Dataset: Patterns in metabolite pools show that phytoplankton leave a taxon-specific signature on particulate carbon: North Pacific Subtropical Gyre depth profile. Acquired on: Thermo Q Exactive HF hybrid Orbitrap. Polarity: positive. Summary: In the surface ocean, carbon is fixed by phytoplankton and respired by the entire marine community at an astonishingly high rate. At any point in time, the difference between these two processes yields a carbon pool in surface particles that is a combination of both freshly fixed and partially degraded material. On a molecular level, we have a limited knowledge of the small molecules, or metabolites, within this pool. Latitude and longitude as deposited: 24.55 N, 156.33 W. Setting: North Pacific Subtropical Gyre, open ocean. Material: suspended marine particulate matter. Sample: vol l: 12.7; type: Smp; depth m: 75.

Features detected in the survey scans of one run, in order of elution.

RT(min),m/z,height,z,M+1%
11.13,209.077,8.6e4,-,-
11.13,180.159,7.7e4,-,-
11.13,231.116,7.7e4,-,-
11.14,156.991,1.2e5,-,-
11.14,216.096,7.8e4,-,-
11.15,100.076,3.9e5,-,-
11.16,194.118,5.2e5,-,-
11.18,95.050,1.2e5,-,-
11.20,216.096,6.4e4,-,-
11.20,349.274,4.3e4,-,-
11.21,94.546,1.3e5,-,-
11.22,214.983,4.0e4,-,-
11.23,299.258,8.2e4,-,-
11.27,846.579,5.3e4,1,34
11.27,540.448,4.0e4,1,32
11.27,156.991,1.0e5,-,-
11.28,301.216,4.8e4,-,-
11.29,496.421,1.2e5,1,30
11.31,156.991,1.1e5,-,-
11.33,452.395,2.5e5,1,26
11.33,457.350,1.1e5,1,25
11.33,435.368,5.6e4,1,27
11.36,156.991,1.1e5,-,-
11.36,408.369,3.1e5,1,23
11.36,391.342,8.8e4,1,26
11.36,413.324,8.2e4,1,26
11.37,436.400,5.0e4,1,25
11.38,369.298,6.1e4,-,-
11.38,364.342,7.6e4,1,28
11.39,94.546,1.2e5,-,-
11.40,156.991,1.1e5,-,-
11.41,199.988,4.2e5,-,-
11.42,95.050,9.1e4,-,-
11.42,403.233,4.5e4,-,-
11.52,554.427,4.5e4,-,-
11.55,510.401,4.4e4,-,-
11.62,188.563,5.7e4,-,-
11.62,466.374,5.4e4,-,-
11.64,188.563,6.3e4,-,-
11.65,199.988,4.3e5,-,-
11.65,156.991,1.0e5,-,-
11.67,95.050,8.2e4,-,-
11.68,422.348,5.9e4,1,27
11.70,256.264,1.6e5,1,19
11.71,317.314,8.0e4,1,23
11.72,199.988,4.4e5,-,-
11.72,284.295,7.6e4,1,15
11.75,130.035,1.4e5,-,-
11.79,284.331,6.8e4,1,18
11.79,109.524,5.1e4,-,-
11.79,216.096,5.0e4,-,-
11.81,441.242,1.9e5,1,20
11.81,504.311,8.2e4,1,33
11.81,481.235,6.3e4,1,26
11.81,480.158,4.7e4,1,31
11.81,463.131,3.9e4,-,-
11.82,476.280,2.0e5,1,20
11.82,459.253,7.0e4,1,24
11.83,156.991,1.0e5,-,-
11.84,199.988,4.0e5,-,-
11.85,129.536,8.0e4,-,-
11.87,156.991,9.7e4,-,-
11.90,519.370,6.2e4,2,53
11.91,409.314,3.8e5,1,23
11.92,425.288,3.1e5,1,22
11.92,420.332,2.0e5,1,23
11.92,171.138,9.4e4,-,-
11.92,403.306,8.5e4,1,29
11.97,270.316,6.2e4,1,23
12.02,156.991,1.0e5,-,-
12.02,188.563,6.9e4,-,-
12.03,216.096,6.0e4,-,-
12.05,95.050,8.4e4,-,-
12.06,156.991,9.8e4,-,-
12.08,548.390,1.1e5,2,54
12.08,95.050,7.5e4,-,-
12.09,216.095,5.8e4,-,-
12.13,604.385,9.4e4,1,39
12.13,216.096,5.8e4,-,-
12.13,593.367,1.1e5,1,42
12.13,609.340,7.1e4,1,34
12.16,312.677,7.1e4,-,-
12.17,211.988,5.1e4,-,-
12.18,130.522,1.1e5,-,-
12.20,430.390,3.9e4,1,28
12.22,115.059,4.5e4,-,-
12.23,216.095,4.9e4,-,-
12.23,108.023,5.1e4,-,-
12.24,156.991,9.1e4,-,-
12.24,577.913,6.5e4,2,36
12.26,577.411,1.1e5,1,22
12.28,216.096,4.7e4,-,-
12.29,94.546,1.3e5,-,-
12.29,271.274,3.1e5,1,17
12.30,115.059,4.8e4,-,-
12.33,214.986,4.9e4,-,-
12.33,214.983,4.3e4,-,-
12.34,131.035,1.4e5,-,-
12.36,216.096,5.0e4,-,-
12.39,284.295,8.1e4,1,19
12.40,156.991,8.8e4,-,-
12.41,606.433,1.3e5,2,63
12.46,156.991,8.6e4,-,-
12.48,123.046,9.6e4,-,-
12.54,156.991,9.0e4,-,-
12.54,216.096,7.1e4,-,-
12.54,209.077,5.3e4,-,-
12.54,216.095,4.3e4,-,-
12.55,95.050,7.8e4,-,-
12.56,100.076,2.9e5,-,-
12.56,554.177,8.0e4,1,44
12.56,635.453,1.3e5,2,68
12.63,123.046,9.7e4,-,-
12.70,156.991,7.8e4,-,-
12.70,216.094,5.2e4,-,-
12.71,664.474,1.4e5,2,66
12.74,212.986,7.9e4,-,-
12.74,228.196,4.2e4,-,-
12.75,384.347,2.2e5,1,30
12.75,338.342,1.3e5,1,22
12.75,156.991,7.4e4,-,-
12.81,216.096,5.6e4,-,-
12.83,693.495,1.3e5,2,71
12.83,156.991,7.7e4,-,-
12.86,215.980,2.3e5,1,7
12.88,156.991,7.6e4,-,-
12.95,123.046,8.9e4,-,-
12.96,722.516,1.1e5,2,81
12.97,371.316,8.3e4,1,23
13.02,156.991,6.9e4,-,-
13.07,156.991,6.9e4,-,-
13.08,751.537,1.2e5,2,75
13.08,216.096,5.4e4,-,-
13.10,115.059,4.1e4,-,-
13.13,95.050,5.3e4,-,-
13.13,393.291,4.0e4,-,-
13.14,156.991,7.2e4,-,-
13.15,216.096,5.6e4,-,-
13.17,205.017,2.2e5,-,-
13.18,628.195,8.6e4,1,42
13.18,156.991,6.5e4,-,-
13.19,780.558,1.1e5,2,92
13.19,115.060,4.1e4,-,-
13.21,156.991,7.7e4,-,-
13.24,123.046,7.7e4,-,-
13.27,216.096,5.1e4,-,-
13.29,809.579,9.3e4,2,108
13.29,156.991,6.5e4,-,-
13.32,156.991,6.3e4,-,-
13.33,216.096,4.7e4,-,-
13.36,156.991,5.8e4,-,-
13.39,156.991,6.3e4,-,-
13.39,115.060,4.4e4,-,-
13.40,838.600,7.6e4,2,105
13.42,156.991,5.9e4,-,-
13.48,156.991,6.6e4,-,-
13.48,867.621,6.4e4,2,89
13.52,419.316,4.3e4,1,32
13.54,115.059,4.3e4,-,-
13.60,216.096,7.2e4,-,-
13.60,95.050,6.7e4,-,-
13.64,95.050,5.6e4,-,-
13.65,123.046,6.2e4,-,-
13.66,216.095,6.5e4,-,-
13.70,115.060,3.9e4,-,-
13.72,702.214,7.3e4,1,58
13.73,216.096,6.1e4,-,-
13.75,95.050,5.1e4,-,-
13.75,115.059,4.6e4,-,-
13.80,216.096,5.3e4,-,-
13.83,477.293,4.5e4,1,33
13.83,661.815,3.9e4,3,110
13.84,216.096,5.3e4,-,-
13.85,111.021,2.1e5,-,-
13.89,216.096,4.9e4,-,-
13.89,115.060,4.4e4,-,-
13.91,531.409,9.5e4,1,31
13.92,448.351,4.6e4,-,-
13.94,123.046,4.8e4,-,-
13.95,216.095,4.7e4,-,-
14.07,509.505,3.9e4,1,34
14.08,115.059,4.7e4,-,-
14.13,368.425,1.4e5,1,24
14.17,776.233,5.5e4,1,58
14.20,115.060,4.3e4,-,-
14.20,216.096,5.2e4,-,-
14.21,123.046,4.1e4,-,-
14.23,115.060,4.0e4,-,-
14.28,216.096,5.1e4,-,-
14.29,92.037,9.1e4,-,-
14.32,536.166,1.0e5,1,37
14.33,111.021,1.9e5,-,-
14.35,216.096,4.8e4,-,-
14.37,115.059,4.1e4,-,-
14.42,216.096,4.4e4,-,-
14.45,537.536,6.7e5,1,37
14.45,543.544,1.2e5,1,36
14.45,559.518,8.5e4,1,45
14.45,582.594,6.8e4,1,44
14.48,115.059,4.2e4,-,-
14.53,216.096,4.0e4,-,-
14.60,115.060,4.4e4,-,-
14.62,94.547,9.7e4,-,-
14.67,515.413,4.3e4,1,32
14.69,94.547,6.9e4,-,-
14.70,216.096,4.2e4,-,-
14.73,216.096,4.0e4,-,-
14.75,115.059,4.7e4,-,-
14.78,610.185,5.5e4,1,49
14.82,565.567,6.3e5,1,38
14.82,571.575,1.0e5,1,38
14.82,587.549,9.1e4,1,38
14.82,610.625,5.9e4,1,42
14.83,216.096,3.9e4,-,-
14.84,115.059,4.1e4,-,-
14.87,115.060,3.9e4,-,-
14.87,216.096,4.3e4,-,-
14.92,111.021,1.5e5,-,-
14.93,663.454,3.1e5,1,43
14.93,680.481,1.1e5,1,49
14.93,95.061,8.0e4,-,-
14.93,216.096,4.4e4,-,-
14.94,708.512,1.3e5,1,45
15.06,115.059,4.1e4,-,-
15.10,115.060,4.1e4,-,-
15.11,111.020,1.2e5,-,-
15.13,111.021,1.3e5,-,-
15.15,593.599,1.6e5,1,39
15.19,216.096,4.2e4,-,-
15.25,111.021,1.2e5,-,-
15.26,115.059,4.5e4,-,-
15.28,216.096,3.9e4,-,-
15.42,115.060,4.1e4,-,-
15.43,216.095,4.6e4,-,-
15.44,111.021,1.3e5,-,-
15.49,111.021,1.0e5,-,-
15.52,216.096,4.4e4,-,-
15.55,115.060,4.5e4,-,-
15.56,111.021,1.1e5,-,-
15.68,115.059,4.3e4,-,-
15.69,111.021,9.6e4,-,-
15.84,216.096,4.5e4,-,-
15.95,182.033,6.5e4,-,-
15.98,115.060,4.2e4,-,-
15.99,111.021,7.7e4,-,-
16.16,115.059,4.2e4,-,-
16.26,115.059,4.0e4,-,-
16.29,216.096,4.2e4,-,-
16.29,354.932,4.0e4,-,-
16.31,118.068,4.7e4,-,-
16.35,115.060,4.5e4,-,-
16.46,115.060,4.1e4,-,-
16.56,216.096,4.0e4,-,-
16.58,247.167,6.3e4,1,15
16.66,115.060,3.9e4,-,-
16.78,115.059,4.7e4,-,-
17.02,102.128,6.3e4,-,-
17.07,104.107,6.9e4,-,-
17.09,150.128,4.3e4,-,-
17.10,143.082,4.9e4,-,-
17.15,123.092,7.3e4,-,-
17.38,225.196,8.8e4,-,-
17.47,94.547,4.5e4,-,-
17.55,94.546,5.7e4,-,-
17.58,115.059,3.9e4,-,-
17.67,114.559,3.6e5,-,-
17.67,94.066,2.6e5,-,-
17.67,115.059,5.0e4,-,-
17.69,425.288,4.1e4,-,-
17.71,111.021,1.9e5,-,-
17.71,115.557,5.9e4,-,-
17.72,200.147,2.4e5,-,-
17.72,205.017,1.7e5,-,-
17.72,181.015,8.5e4,1,8
17.72,249.111,7.2e4,-,-
17.72,110.521,4.2e4,-,-
17.73,131.035,6.8e4,-,-
17.75,112.018,7.0e4,-,-
17.75,94.547,4.8e4,-,-
17.76,131.534,5.0e5,-,-
17.76,132.531,2.0e5,-,-
17.76,309.131,8.6e4,-,-
17.76,132.035,5.3e4,-,-
17.76,94.546,7.2e4,-,-
17.81,162.043,2.6e5,-,-
17.81,139.988,5.5e4,-,-
17.82,182.985,1.4e5,-,-
17.82,115.060,4.9e4,-,-
17.86,210.088,4.8e4,-,-
17.88,144.982,5.6e5,-,-
17.93,224.012,4.6e4,-,-
17.93,329.157,4.3e4,-,-
17.94,146.980,2.6e5,-,-
17.98,125.082,6.0e5,-,-
17.98,159.067,2.7e5,-,-
17.99,113.054,3.4e5,-,-
17.99,141.079,1.6e5,-,-
17.99,124.445,5.5e4,-,-
17.99,170.093,5.2e4,-,-
